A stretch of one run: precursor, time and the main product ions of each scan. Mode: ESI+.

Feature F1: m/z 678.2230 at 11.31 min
Mass & RA \\
373.2460 & 67 \\
374.2503 & 65 \\
409.7765 & 67 \\
417.2790 & 66 \\
425.8324 & 68 \\
426.2920 & 65 \\
432.2823 & 105 \\
432.7813 & 74 \\
446.2932 & 68 \\
483.3171 & 83 \\
534.8665 & 108 \\
541.3761 & 95 \\
563.3712 & 67 \\
606.4094 & 76 \\
627.4370 & 96 \\
674.9590 & 88 \\
675.4844 & 89 \\
678.2222 & 1000 \\

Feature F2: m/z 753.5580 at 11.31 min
Mass & RA \\
186.1335 & 104 \\
395.7659 & 126 \\
402.2727 & 108 \\
409.2862 & 210 \\
424.2859 & 185 \\
431.2939 & 99 \\
438.3028 & 148 \\
467.3252 & 115 \\
467.8281 & 116 \\
482.3326 & 207 \\
511.3504 & 94 \\
540.3747 & 119 \\
706.1719 & 1000 \\
706.5074 & 762 \\
706.8430 & 491 \\
707.1801 & 333 \\
707.8442 & 137 \\
750.1977 & 114 \\

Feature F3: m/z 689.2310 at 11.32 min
Mass & RA \\
116.0855 & 75 \\
157.1088 & 73 \\
174.0735 & 74 \\
233.1878 & 132 \\
325.2166 & 81 \\
379.2411 & 81 \\
505.3630 & 77 \\
506.3487 & 74 \\
512.6785 & 74 \\
640.4711 & 78 \\
650.4614 & 81 \\
657.7015 & 79 \\
685.4913 & 81 \\
686.4830 & 128 \\
686.8287 & 260 \\
687.1678 & 284 \\
687.4942 & 336 \\
689.2321 & 1000 \\

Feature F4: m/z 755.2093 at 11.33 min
Mass & RA \\
157.1271 & 12 \\
313.2119 & 16 \\
409.2803 & 13 \\
424.2867 & 17 \\
424.7903 & 15 \\
453.3071 & 14 \\
460.3164 & 16 \\
467.3205 & 14 \\
482.3349 & 14 \\
489.3378 & 14 \\
706.1746 & 34 \\
706.5093 & 63 \\
706.8405 & 55 \\
707.1771 & 21 \\
707.5100 & 12 \\
709.5006 & 18 \\
737.5295 & 13 \\
755.2088 & 1000 \\

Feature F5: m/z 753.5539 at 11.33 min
Mass & RA \\
186.1302 & 98 \\
395.2661 & 87 \\
409.2779 & 102 \\
453.3112 & 148 \\
477.3202 & 86 \\
525.3698 & 130 \\
569.8921 & 85 \\
621.4391 & 139 \\
706.1719 & 1000 \\
706.5107 & 991 \\
706.8420 & 512 \\
707.1719 & 283 \\
707.5229 & 100 \\
737.5411 & 101 \\
749.8513 & 86 \\
750.1970 & 97 \\
750.5315 & 109 \\
751.5333 & 80 \\

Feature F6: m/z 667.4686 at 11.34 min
Mass & RA \\
158.9682 & 99 \\
163.0029 & 73 \\
244.1753 & 65 \\
345.2162 & 107 \\
364.2543 & 69 \\
390.9401 & 108 \\
391.2350 & 90 \\
395.2602 & 100 \\
410.7869 & 66 \\
454.7870 & 86 \\
598.9289 & 98 \\
623.4986 & 65 \\
623.6625 & 68 \\
653.2233 & 68 \\
660.8707 & 80 \\
664.3813 & 75 \\
664.4610 & 89 \\
667.4678 & 1000 \\

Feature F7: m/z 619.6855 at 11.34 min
Mass & RA \\
146.0010 & 131 \\
166.0911 & 111 \\
177.0181 & 118 \\
310.0016 & 121 \\
311.9500 & 116 \\
315.2531 & 111 \\
395.9770 & 128 \\
432.2930 & 118 \\
493.3107 & 194 \\
497.3325 & 118 \\
525.8605 & 115 \\
540.0229 & 365 \\
548.8738 & 118 \\
554.3880 & 167 \\
558.0343 & 256 \\
616.6819 & 136 \\
617.4498 & 118 \\
619.6875 & 1000 \\

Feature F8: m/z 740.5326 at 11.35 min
Mass & RA \\
117.0954 & 21 \\
375.2501 & 17 \\
380.2580 & 20 \\
389.2630 & 15 \\
431.3026 & 25 \\
431.7989 & 16 \\
438.3007 & 24 \\
438.8030 & 15 \\
447.3049 & 25 \\
489.3337 & 23 \\
496.8458 & 17 \\
547.3804 & 24 \\
547.8773 & 17 \\
679.4786 & 21 \\
721.1871 & 16 \\
726.0101 & 14 \\
737.2660 & 14 \\
740.5328 & 1000 \\

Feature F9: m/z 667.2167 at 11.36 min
Mass & RA \\
158.9711 & 82 \\
343.9022 & 60 \\
358.9012 & 67 \\
419.2809 & 62 \\
424.2914 & 67 \\
438.3003 & 90 \\
461.2982 & 72 \\
473.3292 & 62 \\
482.8312 & 58 \\
512.3601 & 62 \\
525.3475 & 56 \\
548.3611 & 58 \\
554.8886 & 60 \\
563.3970 & 65 \\
598.9232 & 62 \\
648.4540 & 62 \\
664.1860 & 58 \\
667.2165 & 1000 \\

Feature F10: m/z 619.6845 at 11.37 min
Mass & RA \\
221.0093 & 132 \\
289.9460 & 202 \\
333.9576 & 145 \\
393.9817 & 317 \\
396.2722 & 132 \\
418.1579 & 160 \\
431.3032 & 130 \\
495.3293 & 139 \\
497.3233 & 139 \\
527.0552 & 156 \\
527.2533 & 132 \\
540.0226 & 271 \\
554.3794 & 139 \\
558.0278 & 183 \\
587.8498 & 128 \\
614.1662 & 139 \\
618.1732 & 139 \\
619.6815 & 1000 \\

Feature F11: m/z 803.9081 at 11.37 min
Mass & RA \\
186.1288 & 43 \\
453.3209 & 67 \\
468.3248 & 59 \\
504.3572 & 45 \\
525.3722 & 52 \\
526.3607 & 42 \\
555.3796 & 71 \\
627.9389 & 43 \\
679.5017 & 47 \\
725.8617 & 83 \\
754.8765 & 77 \\
755.2065 & 181 \\
755.5438 & 171 \\
755.8725 & 159 \\
756.1959 & 78 \\
767.5303 & 46 \\
798.8913 & 47 \\
803.9069 & 1000 \\

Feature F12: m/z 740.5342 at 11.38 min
Mass & RA \\
375.2485 & 15 \\
402.2739 & 13 \\
431.2932 & 17 \\
438.3034 & 12 \\
460.3185 & 26 \\
467.3226 & 15 \\
467.8173 & 12 \\
489.3411 & 13 \\
491.3376 & 12 \\
505.3552 & 11 \\
518.3599 & 12 \\
525.3751 & 14 \\
554.8823 & 12 \\
665.4620 & 16 \\
679.4870 & 15 \\
725.7618 & 12 \\
737.2756 & 16 \\
740.5344 & 1000 \\

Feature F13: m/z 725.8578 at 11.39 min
Mass & RA \\
273.2036 & 21 \\
313.2109 & 20 \\
389.2659 & 24 \\
409.2759 & 35 \\
438.3088 & 31 \\
467.3249 & 31 \\
467.8325 & 19 \\
554.3915 & 19 \\
583.4139 & 35 \\
689.7208 & 19 \\
706.1758 & 20 \\
706.5114 & 83 \\
706.8458 & 30 \\
706.9174 & 20 \\
707.1747 & 30 \\
722.5097 & 19 \\
724.0504 & 19 \\
725.8581 & 1000 \\

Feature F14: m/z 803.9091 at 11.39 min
Mass & RA \\
117.0965 & 29 \\
381.2569 & 35 \\
389.2635 & 38 \\
476.3148 & 30 \\
497.3313 & 40 \\
605.4289 & 32 \\
612.9559 & 36 \\
680.4656 & 40 \\
706.1764 & 39 \\
739.5195 & 28 \\
740.1995 & 34 \\
740.5386 & 33 \\
754.8780 & 55 \\
755.2065 & 113 \\
755.5416 & 116 \\
755.8696 & 67 \\
756.2224 & 40 \\
803.9085 & 1000 \\

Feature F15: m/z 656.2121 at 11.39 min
Mass & RA \\
368.2574 & 95 \\
372.9146 & 98 \\
387.8178 & 107 \\
417.2812 & 95 \\
435.3243 & 103 \\
461.3202 & 94 \\
474.8321 & 94 \\
475.0097 & 98 \\
475.3169 & 96 \\
482.8353 & 102 \\
511.3605 & 125 \\
540.8926 & 119 \\
551.4390 & 102 \\
591.4048 & 117 \\
593.4354 & 106 \\
642.2030 & 111 \\
654.4374 & 95 \\
656.2124 & 1000 \\

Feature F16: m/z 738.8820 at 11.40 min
Mass & RA \\
233.1810 & 438 \\
344.2270 & 458 \\
389.2631 & 564 \\
402.2723 & 805 \\
409.2818 & 723 \\
431.2941 & 540 \\
438.3015 & 547 \\
447.3050 & 728 \\
460.3166 & 465 \\
467.3259 & 455 \\
467.8251 & 675 \\
489.3393 & 629 \\
547.3795 & 508 \\
576.8984 & 446 \\
621.4566 & 496 \\
736.7648 & 508 \\
737.0181 & 1000 \\
737.2566 & 542 \\

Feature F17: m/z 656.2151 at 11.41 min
Mass & RA \\
115.0794 & 52 \\
255.1705 & 66 \\
315.1995 & 71 \\
321.2093 & 57 \\
347.2157 & 87 \\
369.1597 & 54 \\
387.2679 & 60 \\
403.2672 & 102 \\
411.2946 & 54 \\
444.3027 & 52 \\
475.3190 & 78 \\
483.8309 & 57 \\
504.3783 & 58 \\
526.3652 & 64 \\
569.3856 & 57 \\
647.1427 & 52 \\
652.5935 & 58 \\
656.2127 & 1000 \\

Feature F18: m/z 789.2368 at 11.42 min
Mass & RA \\
281.2049 & 35 \\
335.2152 & 32 \\
431.2984 & 34 \\
463.3106 & 31 \\
475.3240 & 90 \\
533.3596 & 31 \\
554.4007 & 34 \\
621.4457 & 32 \\
725.5245 & 43 \\
740.1972 & 113 \\
740.5374 & 251 \\
740.8683 & 184 \\
741.2047 & 78 \\
741.5485 & 78 \\
741.8760 & 47 \\
767.5551 & 35 \\
769.5502 & 36 \\
789.2382 & 1000 \\

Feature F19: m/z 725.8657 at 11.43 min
Mass & RA \\
117.0978 & 15 \\
380.2619 & 14 \\
389.2716 & 18 \\
409.2893 & 14 \\
438.3113 & 21 \\
438.8114 & 19 \\
447.3144 & 30 \\
467.3306 & 27 \\
467.8304 & 13 \\
496.3519 & 23 \\
505.3578 & 15 \\
525.3741 & 18 \\
563.4055 & 21 \\
621.4484 & 13 \\
622.4495 & 15 \\
679.4941 & 14 \\
706.5167 & 14 \\
725.8674 & 1000 \\

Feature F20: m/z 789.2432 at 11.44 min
Mass & RA \\
133.0876 & 28 \\
163.0060 & 30 \\
467.8297 & 29 \\
496.3607 & 31 \\
504.3577 & 32 \\
583.4177 & 27 \\
591.4136 & 28 \\
679.4935 & 41 \\
725.5374 & 43 \\
726.8641 & 26 \\
740.2083 & 102 \\
740.5402 & 119 \\
740.8852 & 140 \\
741.2136 & 75 \\
741.5412 & 31 \\
741.5556 & 29 \\
741.8815 & 30 \\
789.2439 & 1000 \\

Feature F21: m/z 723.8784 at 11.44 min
Mass & RA \\
186.1320 & 447 \\
380.2646 & 664 \\
389.2697 & 641 \\
409.2855 & 1000 \\
409.7872 & 519 \\
438.3103 & 619 \\
438.8076 & 630 \\
447.3155 & 802 \\
467.3279 & 982 \\
467.8337 & 566 \\
496.3549 & 586 \\
525.3774 & 830 \\
525.8782 & 497 \\
554.3998 & 760 \\
563.4005 & 499 \\
621.4456 & 610 \\
721.1868 & 586 \\
721.5378 & 564 \\

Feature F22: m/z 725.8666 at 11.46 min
Mass & RA \\
117.0984 & 10 \\
186.1323 & 14 \\
331.2199 & 11 \\
380.2637 & 11 \\
389.2705 & 12 \\
409.2847 & 27 \\
438.3079 & 24 \\
438.8077 & 13 \\
447.3167 & 23 \\
467.3285 & 20 \\
467.8307 & 10 \\
496.3500 & 18 \\
496.8544 & 11 \\
505.3588 & 10 \\
525.3764 & 18 \\
554.8998 & 12 \\
621.4478 & 14 \\
725.8662 & 1000 \\

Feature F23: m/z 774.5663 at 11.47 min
Mass & RA \\
99.0874 & 56 \\
157.1321 & 64 \\
438.3186 & 56 \\
439.3119 & 54 \\
524.3771 & 59 \\
554.4009 & 64 \\
725.5314 & 319 \\
725.8635 & 448 \\
726.1966 & 407 \\
726.3106 & 59 \\
726.5313 & 112 \\
726.8615 & 154 \\
727.2002 & 105 \\
727.5408 & 56 \\
740.8658 & 63 \\
755.2337 & 63 \\
755.5450 & 104 \\
774.5651 & 1000 \\

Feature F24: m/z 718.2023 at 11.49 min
Mass & RA \\
117.0965 & 423 \\
351.2392 & 374 \\
380.2632 & 812 \\
380.7640 & 478 \\
389.2704 & 493 \\
409.2848 & 817 \\
438.3067 & 1000 \\
438.8133 & 456 \\
447.3099 & 527 \\
467.3281 & 894 \\
467.8286 & 503 \\
496.3503 & 602 \\
496.8603 & 571 \\
525.3740 & 569 \\
525.8789 & 496 \\
703.7347 & 350 \\
715.0070 & 380 \\
715.2684 & 453 \\

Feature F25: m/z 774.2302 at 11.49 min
Mass & RA \\
366.2416 & 73 \\
380.2603 & 101 \\
453.3164 & 91 \\
482.3396 & 68 \\
482.8431 & 79 \\
505.3697 & 80 \\
511.8539 & 108 \\
661.4954 & 73 \\
724.9067 & 70 \\
725.5341 & 344 \\
725.8616 & 467 \\
726.1933 & 448 \\
726.5345 & 243 \\
726.8632 & 137 \\
727.2283 & 87 \\
754.8732 & 77 \\
767.5620 & 77 \\
774.2328 & 1000 \\

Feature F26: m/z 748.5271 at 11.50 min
Mass & RA \\
261.1413 & 35 \\
325.2242 & 35 \\
536.0349 & 38 \\
547.3889 & 41 \\
645.7145 & 38 \\
678.4744 & 41 \\
706.1833 & 64 \\
706.7386 & 40 \\
725.5303 & 557 \\
725.8645 & 1000 \\
726.1966 & 625 \\
726.2681 & 43 \\
726.5303 & 282 \\
726.8633 & 42 \\
726.9871 & 45 \\
727.5380 & 52 \\
745.8781 & 41 \\
746.2383 & 38 \\

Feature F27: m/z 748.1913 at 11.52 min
Mass & RA \\
438.8094 & 31 \\
468.3257 & 33 \\
714.7602 & 42 \\
721.8492 & 32 \\
725.3751 & 32 \\
725.5269 & 859 \\
725.8619 & 1000 \\
726.1963 & 556 \\
726.3538 & 35 \\
726.5309 & 299 \\
726.8663 & 158 \\
727.1943 & 52 \\
744.5392 & 33 \\
744.8753 & 59 \\
745.2134 & 56 \\
745.5304 & 36 \\
745.8871 & 47 \\
746.2089 & 41 \\

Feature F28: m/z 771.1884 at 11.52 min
Mass & RA \\
197.1256 & 62 \\
395.2720 & 62 \\
409.2881 & 110 \\
417.2643 & 63 \\
424.2870 & 95 \\
431.8022 & 61 \\
447.3093 & 66 \\
467.8267 & 82 \\
482.3381 & 72 \\
482.8383 & 56 \\
518.8606 & 58 \\
621.4333 & 64 \\
725.5305 & 733 \\
725.7576 & 58 \\
725.8655 & 1000 \\
726.1949 & 558 \\
726.5300 & 287 \\
769.5634 & 81 \\

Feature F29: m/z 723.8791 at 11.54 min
Mass & RA \\
186.1320 & 579 \\
380.2631 & 931 \\
389.2697 & 720 \\
409.2849 & 915 \\
409.7886 & 457 \\
438.3079 & 940 \\
438.8094 & 473 \\
447.3163 & 613 \\
467.3287 & 1000 \\
467.8307 & 644 \\
496.3512 & 928 \\
496.8549 & 478 \\
505.3608 & 889 \\
525.3728 & 723 \\
525.8782 & 815 \\
563.4062 & 528 \\
621.4502 & 580 \\
679.4917 & 765 \\

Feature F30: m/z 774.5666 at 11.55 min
Mass & RA \\
81.0746 & 26 \\
215.1524 & 30 \\
395.2779 & 33 \\
433.3061 & 24 \\
438.3210 & 27 \\
460.3376 & 26 \\
540.3927 & 26 \\
569.4103 & 32 \\
612.9398 & 25 \\
704.0042 & 26 \\
725.5325 & 139 \\
725.8641 & 190 \\
726.1989 & 159 \\
726.5302 & 145 \\
726.8647 & 50 \\
737.5364 & 24 \\
772.0300 & 27 \\
774.5668 & 1000 \\

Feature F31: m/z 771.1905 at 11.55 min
Mass & RA \\
186.1337 & 77 \\
337.2317 & 81 \\
409.2794 & 84 \\
431.3050 & 78 \\
438.8094 & 124 \\
496.3479 & 87 \\
540.8864 & 105 \\
569.3892 & 76 \\
569.9063 & 73 \\
651.4660 & 79 \\
725.5295 & 970 \\
725.8649 & 1000 \\
726.0669 & 75 \\
726.1996 & 608 \\
726.5319 & 338 \\
726.8702 & 218 \\
767.5554 & 92 \\
769.2129 & 79 \\

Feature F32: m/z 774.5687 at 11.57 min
Mass & RA \\
233.1891 & 22 \\
313.2111 & 28 \\
380.2680 & 44 \\
424.2955 & 38 \\
424.7900 & 21 \\
453.3184 & 23 \\
496.3525 & 33 \\
505.3543 & 24 \\
525.3687 & 29 \\
540.8968 & 30 \\
574.4127 & 21 \\
725.5298 & 94 \\
725.8671 & 153 \\
726.1984 & 181 \\
726.5304 & 87 \\
726.8575 & 40 \\
727.5402 & 31 \\
774.5700 & 1000 \\

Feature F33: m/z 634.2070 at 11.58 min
Mass & RA \\
90.9804 & 121 \\
158.9735 & 94 \\
179.1269 & 93 \\
201.1353 & 89 \\
226.9613 & 93 \\
269.1281 & 89 \\
329.2587 & 123 \\
363.1748 & 86 \\
371.2705 & 93 \\
436.2553 & 122 \\
459.6605 & 99 \\
482.8381 & 125 \\
504.3541 & 141 \\
507.3826 & 118 \\
630.4362 & 104 \\
630.9704 & 87 \\
631.4586 & 110 \\
634.2061 & 1000 \\

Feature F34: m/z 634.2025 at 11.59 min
Mass & RA \\
115.0820 & 104 \\
158.9708 & 150 \\
177.1219 & 129 \\
329.0538 & 111 \\
329.2616 & 140 \\
331.2297 & 119 \\
360.1943 & 101 \\
374.7437 & 112 \\
380.7626 & 101 \\
391.2861 & 105 \\
479.3045 & 125 \\
525.3707 & 115 \\
554.3843 & 103 \\
555.3894 & 110 \\
568.3026 & 108 \\
592.4732 & 104 \\
631.4531 & 108 \\
634.2043 & 1000 \\

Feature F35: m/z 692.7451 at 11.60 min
Mass & RA \\
255.1653 & 122 \\
331.7097 & 134 \\
367.2434 & 111 \\
406.9936 & 120 \\
407.2664 & 122 \\
417.7863 & 117 \\
432.2849 & 113 \\
460.3351 & 131 \\
475.3353 & 114 \\
483.3305 & 191 \\
484.3447 & 113 \\
527.3577 & 117 \\
528.8607 & 114 \\
674.9703 & 126 \\
683.4933 & 141 \\
689.7444 & 114 \\
689.9533 & 116 \\
692.7470 & 1000 \\

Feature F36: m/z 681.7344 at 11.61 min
Mass & RA \\
87.0502 & 115 \\
366.2397 & 119 \\
403.2563 & 113 \\
435.2720 & 122 \\
468.3192 & 166 \\
493.6955 & 125 \\
511.3561 & 212 \\
548.3869 & 129 \\
642.4557 & 121 \\
666.9988 & 182 \\
676.2467 & 121 \\
677.0172 & 132 \\
678.1982 & 141 \\
678.2352 & 172 \\
678.4922 & 151 \\
679.0568 & 154 \\
679.9896 & 158 \\
681.7354 & 1000 \\

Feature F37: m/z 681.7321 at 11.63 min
Mass & RA \\
205.1543 & 85 \\
387.9214 & 106 \\
388.7715 & 121 \\
392.2483 & 95 \\
424.2850 & 102 \\
432.7791 & 85 \\
482.3407 & 88 \\
519.8522 & 86 \\
533.8716 & 112 \\
537.3453 & 92 \\
563.3849 & 91 \\
625.8074 & 111 \\
627.9578 & 96 \\
651.4623 & 95 \\
657.4495 & 124 \\
667.2180 & 103 \\
667.4739 & 145 \\
681.7284 & 1000 \\

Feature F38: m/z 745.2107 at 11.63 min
Mass & RA \\
117.0927 & 53 \\
175.1382 & 41 \\
409.7929 & 54 \\
438.2966 & 57 \\
496.8589 & 53 \\
525.3838 & 49 \\
554.3864 & 42 \\
679.4855 & 54 \\
703.7932 & 45 \\
708.7427 & 42 \\
711.3245 & 50 \\
725.5261 & 397 \\
725.6580 & 42 \\
725.8604 & 639 \\
726.1973 & 248 \\
726.5223 & 82 \\
726.8553 & 50 \\
745.2087 & 1000 \\

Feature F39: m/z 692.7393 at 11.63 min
Mass & RA \\
119.1041 & 107 \\
190.9112 & 103 \\
363.2174 & 90 \\
374.2573 & 87 \\
396.7576 & 87 \\
405.2890 & 93 \\
411.2904 & 110 \\
417.9453 & 92 \\
494.0068 & 93 \\
533.0314 & 107 \\
561.3875 & 89 \\
600.4232 & 86 \\
604.2435 & 89 \\
656.7070 & 90 \\
658.1939 & 91 \\
672.2480 & 91 \\
691.1204 & 126 \\
692.7377 & 1000 \\

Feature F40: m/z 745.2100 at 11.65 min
Mass & RA \\
388.2468 & 32 \\
409.2829 & 36 \\
447.3108 & 41 \\
467.3300 & 43 \\
468.8408 & 31 \\
621.4388 & 42 \\
681.7145 & 36 \\
703.5049 & 49 \\
718.0056 & 36 \\
725.5243 & 212 \\
725.7593 & 30 \\
725.8570 & 146 \\
726.1921 & 164 \\
726.2856 & 36 \\
726.8713 & 45 \\
737.5394 & 40 \\
741.2182 & 49 \\
745.2109 & 1000 \\

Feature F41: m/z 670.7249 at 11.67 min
Mass & RA \\
402.2816 & 122 \\
479.6597 & 110 \\
498.3470 & 110 \\
503.3568 & 110 \\
511.8534 & 107 \\
513.8478 & 107 \\
548.3697 & 152 \\
576.0373 & 109 \\
583.4135 & 173 \\
620.4237 & 107 \\
634.5665 & 107 \\
658.1835 & 166 \\
667.2136 & 107 \\
667.4323 & 248 \\
668.0338 & 110 \\
668.1623 & 110 \\
668.2151 & 132 \\
670.7284 & 1000 \\

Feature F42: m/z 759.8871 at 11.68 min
Mass & RA \\
117.0946 & 30 \\
186.1304 & 17 \\
344.2279 & 16 \\
373.2547 & 25 \\
402.2802 & 43 \\
409.2799 & 21 \\
431.2931 & 28 \\
460.8185 & 18 \\
467.3321 & 23 \\
467.8203 & 22 \\
480.3448 & 19 \\
496.3461 & 29 \\
496.8601 & 18 \\
554.9111 & 18 \\
723.5150 & 22 \\
737.5651 & 20 \\
740.5366 & 22 \\
759.8882 & 1000 \\

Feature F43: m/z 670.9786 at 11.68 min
Mass & RA \\
90.9793 & 263 \\
117.0975 & 125 \\
223.1506 & 152 \\
349.2052 & 150 \\
388.2619 & 133 \\
435.9710 & 137 \\
446.2926 & 143 \\
468.3235 & 185 \\
482.8500 & 128 \\
517.8587 & 177 \\
533.3822 & 153 \\
647.4532 & 137 \\
647.7720 & 127 \\
666.7157 & 145 \\
667.4313 & 198 \\
667.9771 & 167 \\
668.4349 & 283 \\
670.9759 & 1000 \\

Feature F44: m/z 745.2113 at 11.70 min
Mass & RA \\
215.1553 & 20 \\
235.1730 & 20 \\
351.2454 & 20 \\
389.2698 & 29 \\
409.2895 & 19 \\
438.3212 & 33 \\
438.8148 & 31 \\
496.3552 & 33 \\
496.8557 & 39 \\
525.3752 & 48 \\
525.8788 & 23 \\
554.3968 & 25 \\
725.5232 & 51 \\
725.8653 & 45 \\
726.2014 & 32 \\
726.5303 & 23 \\
737.5426 & 20 \\
745.2134 & 1000 \\

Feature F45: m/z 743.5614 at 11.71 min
Mass & RA \\
351.2385 & 443 \\
380.2630 & 544 \\
409.2861 & 654 \\
409.7940 & 351 \\
447.3136 & 357 \\
467.3358 & 528 \\
496.3502 & 404 \\
525.3710 & 614 \\
554.3983 & 359 \\
554.9001 & 433 \\
583.4238 & 336 \\
621.4516 & 305 \\
679.4930 & 336 \\
729.5265 & 342 \\
740.0232 & 385 \\
740.2766 & 458 \\
740.5358 & 1000 \\
740.9025 & 309 \\

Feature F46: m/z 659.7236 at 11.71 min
Mass & RA \\
87.0540 & 200 \\
328.2145 & 182 \\
333.2181 & 151 \\
387.2478 & 137 \\
466.8195 & 195 \\
526.3544 & 131 \\
540.3871 & 135 \\
555.3918 & 188 \\
579.3898 & 151 \\
615.5243 & 131 \\
623.9824 & 146 \\
642.9605 & 140 \\
644.9506 & 133 \\
656.4687 & 144 \\
656.6890 & 178 \\
657.2291 & 184 \\
658.1619 & 168 \\
659.7200 & 1000 \\

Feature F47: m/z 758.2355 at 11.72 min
Mass & RA \\
103.0815 & 694 \\
117.0962 & 658 \\
186.1336 & 667 \\
373.2568 & 904 \\
389.2660 & 553 \\
402.2805 & 722 \\
403.2748 & 553 \\
431.3015 & 653 \\
433.3040 & 621 \\
460.3228 & 1000 \\
467.3298 & 603 \\
467.8260 & 831 \\
489.3434 & 932 \\
505.3670 & 580 \\
547.3887 & 808 \\
605.4287 & 612 \\
612.4384 & 580 \\
755.2239 & 767 \\

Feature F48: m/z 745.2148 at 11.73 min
Mass & RA \\
175.1428 & 21 \\
313.2137 & 17 \\
342.2347 & 15 \\
380.2616 & 28 \\
389.2641 & 25 \\
409.2829 & 30 \\
429.3030 & 14 \\
438.8084 & 19 \\
447.3128 & 18 \\
467.3305 & 15 \\
496.3532 & 25 \\
496.8554 & 15 \\
583.4175 & 20 \\
725.5300 & 19 \\
725.8680 & 29 \\
726.2032 & 17 \\
737.5410 & 27 \\
745.2160 & 1000 \\

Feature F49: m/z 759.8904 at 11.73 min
Mass & RA \\
215.1563 & 13 \\
313.2152 & 11 \\
335.2365 & 12 \\
344.2310 & 14 \\
375.2528 & 21 \\
380.2654 & 14 \\
431.2957 & 15 \\
433.3010 & 13 \\
460.3204 & 25 \\
467.3407 & 11 \\
467.8377 & 11 \\
489.3452 & 17 \\
525.3725 & 11 \\
549.3868 & 18 \\
665.4830 & 11 \\
729.2673 & 13 \\
737.5480 & 14 \\
759.8923 & 1000 \\

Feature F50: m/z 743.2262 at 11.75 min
Mass & RA \\
380.2687 & 560 \\
380.7661 & 659 \\
409.2863 & 459 \\
409.7864 & 541 \\
429.2987 & 583 \\
438.3087 & 965 \\
447.3116 & 487 \\
467.3270 & 1000 \\
525.3759 & 652 \\
554.3965 & 457 \\
583.4206 & 492 \\
621.4497 & 494 \\
679.4937 & 621 \\
737.5325 & 449 \\
740.0231 & 442 \\
740.2082 & 609 \\
740.2839 & 680 \\
740.8659 & 471 \\

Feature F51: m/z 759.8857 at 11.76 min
Mass & RA \\
117.0950 & 14 \\
179.1183 & 19 \\
375.2474 & 19 \\
402.2676 & 24 \\
403.2745 & 19 \\
409.2908 & 12 \\
431.2999 & 23 \\
433.2998 & 13 \\
438.3143 & 21 \\
467.3246 & 33 \\
467.8322 & 20 \\
496.8534 & 12 \\
665.4888 & 13 \\
679.4889 & 15 \\
738.5276 & 12 \\
740.7745 & 15 \\
748.3636 & 14 \\
759.8862 & 1000 \\

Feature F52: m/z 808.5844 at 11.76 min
Mass & RA \\
239.1711 & 61 \\
290.2000 & 52 \\
373.2639 & 52 \\
388.2700 & 88 \\
430.2930 & 57 \\
447.3122 & 67 \\
518.8663 & 53 \\
533.3602 & 88 \\
562.8912 & 87 \\
563.3940 & 62 \\
744.8815 & 88 \\
759.5505 & 132 \\
759.6909 & 53 \\
759.8848 & 176 \\
760.2185 & 122 \\
760.5646 & 83 \\
760.9020 & 129 \\
808.5851 & 1000 \\

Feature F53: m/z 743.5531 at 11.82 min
Mass & RA \\
380.2614 & 452 \\
389.2645 & 490 \\
409.2824 & 820 \\
409.7803 & 345 \\
438.3026 & 1000 \\
438.8060 & 398 \\
447.3078 & 615 \\
467.3237 & 733 \\
467.8330 & 534 \\
496.3429 & 697 \\
496.8502 & 418 \\
505.3552 & 371 \\
525.3712 & 550 \\
554.3893 & 521 \\
583.9175 & 344 \\
621.4409 & 520 \\
679.4904 & 365 \\
737.5274 & 562 \\

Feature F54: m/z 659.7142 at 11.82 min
Mass & RA \\
177.1202 & 76 \\
224.1771 & 62 \\
255.0779 & 66 \\
271.1598 & 68 \\
301.2124 & 57 \\
323.2019 & 63 \\
331.2283 & 59 \\
403.7910 & 60 \\
440.3027 & 61 \\
467.3185 & 88 \\
496.3483 & 57 \\
519.8551 & 83 \\
598.4189 & 60 \\
622.6581 & 78 \\
623.1605 & 63 \\
626.2959 & 64 \\
656.2327 & 57 \\
659.7124 & 1000 \\

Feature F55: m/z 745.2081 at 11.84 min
Mass & RA \\
313.2092 & 12 \\
351.2378 & 10 \\
389.2672 & 13 \\
409.2796 & 17 \\
438.3040 & 20 \\
438.8043 & 14 \\
447.3081 & 12 \\
467.3290 & 21 \\
505.3593 & 12 \\
525.3765 & 15 \\
554.3923 & 13 \\
554.8953 & 10 \\
563.4011 & 10 \\
583.4174 & 13 \\
621.4381 & 11 \\
679.4884 & 11 \\
737.5296 & 14 \\
745.2073 & 1000 \\

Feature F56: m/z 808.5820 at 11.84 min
Mass & RA \\
298.9885 & 56 \\
380.2747 & 73 \\
417.2817 & 68 \\
446.8048 & 60 \\
453.3095 & 61 \\
607.4515 & 54 \\
707.2505 & 62 \\
745.2061 & 79 \\
759.8811 & 224 \\
760.2173 & 141 \\
760.5432 & 56 \\
760.8743 & 57 \\
761.2115 & 76 \\
763.5561 & 77 \\
763.8802 & 56 \\
777.1240 & 59 \\
807.0450 & 65 \\
808.5801 & 1000 \\

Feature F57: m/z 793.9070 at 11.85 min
Mass & RA \\
117.0974 & 46 \\
177.1269 & 40 \\
273.1908 & 41 \\
351.2416 & 68 \\
409.2865 & 60 \\
453.3108 & 54 \\
496.3808 & 46 \\
540.8801 & 40 \\
651.4644 & 40 \\
709.4911 & 40 \\
744.8717 & 238 \\
745.2049 & 407 \\
745.5417 & 348 \\
745.8778 & 177 \\
746.2079 & 134 \\
746.5164 & 45 \\
750.8646 & 51 \\
793.9046 & 1000 \\

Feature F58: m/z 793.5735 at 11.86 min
Mass & RA \\
117.0940 & 66 \\
409.2785 & 72 \\
424.2867 & 74 \\
447.3132 & 65 \\
453.3089 & 75 \\
496.3501 & 75 \\
525.3585 & 72 \\
607.4296 & 61 \\
641.9553 & 66 \\
740.5842 & 52 \\
744.8746 & 366 \\
745.2066 & 505 \\
745.5451 & 331 \\
745.8719 & 436 \\
746.2150 & 133 \\
746.8562 & 72 \\
767.5690 & 57 \\
793.5724 & 1000 \\

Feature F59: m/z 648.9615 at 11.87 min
Mass & RA \\
117.0991 & 200 \\
133.0957 & 136 \\
208.1428 & 117 \\
344.2321 & 123 \\
401.2683 & 118 \\
411.2899 & 117 \\
416.1422 & 133 \\
460.3171 & 131 \\
461.3200 & 118 \\
482.3401 & 144 \\
487.8308 & 120 \\
505.3539 & 131 \\
515.0822 & 118 \\
517.3632 & 123 \\
518.8701 & 133 \\
519.8541 & 171 \\
555.3819 & 217 \\
648.9611 & 1000 \\

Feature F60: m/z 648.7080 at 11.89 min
Mass & RA \\
209.0377 & 77 \\
223.1491 & 88 \\
364.2396 & 94 \\
374.7330 & 87 \\
377.2386 & 80 \\
416.1697 & 96 \\
421.2709 & 81 \\
438.7993 & 95 \\
443.1867 & 75 \\
448.3160 & 91 \\
459.8001 & 74 \\
468.1632 & 74 \\
517.3484 & 78 \\
609.4080 & 98 \\
610.7534 & 80 \\
645.2198 & 99 \\
645.4471 & 78 \\
648.7084 & 1000 \\

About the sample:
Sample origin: Mus musculus
Mass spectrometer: maXis
Sample: method: C18 reverse phase, positive ESI LC-MS/MS; material: feces; time: day of treatment: d4; treatment stage: Treatment; treatment: 6SL in drinking water
